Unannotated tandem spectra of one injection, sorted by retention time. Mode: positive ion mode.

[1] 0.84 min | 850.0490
Mz <- c(174.037, 317.948, 410.850, 456.999, 529.413, 675.979, 710.341, 741.038, 750.380, 807.939, 808.001, 808.935, 808.989, 850.058)
i <- c(4, 4, 4, 8, 5, 11, 5, 5, 6, 5, 100, 5, 13, 20)

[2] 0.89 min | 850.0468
Mz <- c(175.992, 227.921, 245.942, 318.923, 319.933, 385.190, 543.959, 655.966, 675.965, 709.934, 807.864, 808.005, 808.989, 850.047)
i <- c(7, 5, 4, 5, 7, 5, 5, 5, 6, 8, 7, 100, 11, 26)

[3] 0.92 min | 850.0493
Mz <- c(254.976, 364.902, 378.944, 403.961, 457.948, 543.924, 563.967, 583.993, 673.566, 675.983, 807.892, 808.002, 809.005, 850.059)
i <- c(4, 4, 6, 5, 5, 4, 6, 4, 6, 11, 4, 100, 15, 34)

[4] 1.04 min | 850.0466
Mz <- c(188.068, 236.969, 270.928, 299.916, 378.288, 464.565, 543.958, 577.452, 590.031, 675.974, 807.989, 809.001, 813.361, 850.051)
i <- c(7, 7, 6, 8, 8, 7, 8, 7, 8, 7, 100, 19, 7, 47)

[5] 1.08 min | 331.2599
Mz <- c(96.089, 107.083, 121.103, 149.129, 159.108, 166.083, 226.109, 244.002, 249.018, 261.940, 266.068, 275.159, 312.288, 331.256)
i <- c(17, 17, 13, 13, 12, 23, 13, 13, 14, 16, 15, 17, 21, 100)

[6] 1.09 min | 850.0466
Mz <- c(149.009, 246.936, 376.444, 421.023, 438.928, 583.819, 649.010, 662.759, 675.990, 695.989, 717.239, 808.000, 809.010, 850.056)
i <- c(5, 5, 5, 5, 6, 5, 8, 5, 6, 5, 6, 100, 12, 22)

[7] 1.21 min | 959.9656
Mz <- c(281.852, 370.929, 456.453, 456.662, 462.892, 612.894, 753.400, 877.900, 921.994, 922.082, 940.963, 957.967, 958.023, 959.960)
i <- c(9, 9, 10, 8, 9, 8, 9, 8, 11, 8, 10, 12, 27, 100)

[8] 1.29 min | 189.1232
Mz <- c(86.094, 95.059, 98.972, 116.968, 116.986, 121.965, 125.966, 125.984, 132.099, 143.115, 144.961, 167.004, 183.016, 189.124)
i <- c(62, 18, 14, 16, 33, 15, 15, 13, 21, 24, 14, 16, 23, 100)

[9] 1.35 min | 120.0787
Mz <- c(74.948, 90.944, 103.052, 120.079)
i <- c(11, 11, 17, 100)

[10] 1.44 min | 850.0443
Mz <- c(347.988, 411.934, 437.949, 535.502, 538.951, 656.991, 676.022, 684.960, 807.918, 808.008, 809.008, 810.019, 827.198, 850.051)
i <- c(7, 7, 9, 8, 8, 6, 8, 7, 8, 100, 22, 8, 7, 46)

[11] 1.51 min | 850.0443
Mz <- c(348.968, 352.219, 371.074, 431.937, 437.862, 500.995, 541.497, 549.108, 566.113, 675.992, 676.991, 807.998, 809.005, 850.045)
i <- c(6, 5, 6, 8, 6, 6, 6, 7, 8, 12, 6, 100, 14, 37)

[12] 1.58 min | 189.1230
Mz <- c(86.093, 130.999, 132.076, 132.099, 140.080, 143.116, 149.959, 158.022, 167.977, 170.080, 171.078, 171.109, 172.021, 189.121)
i <- c(12, 10, 8, 39, 12, 46, 7, 10, 10, 10, 12, 15, 10, 100)

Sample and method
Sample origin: Mus musculus
Instrument: maXis
Preparation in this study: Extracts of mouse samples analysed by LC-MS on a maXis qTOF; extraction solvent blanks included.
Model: MUP-uPA
Genotype: Iga knockout
Dataset: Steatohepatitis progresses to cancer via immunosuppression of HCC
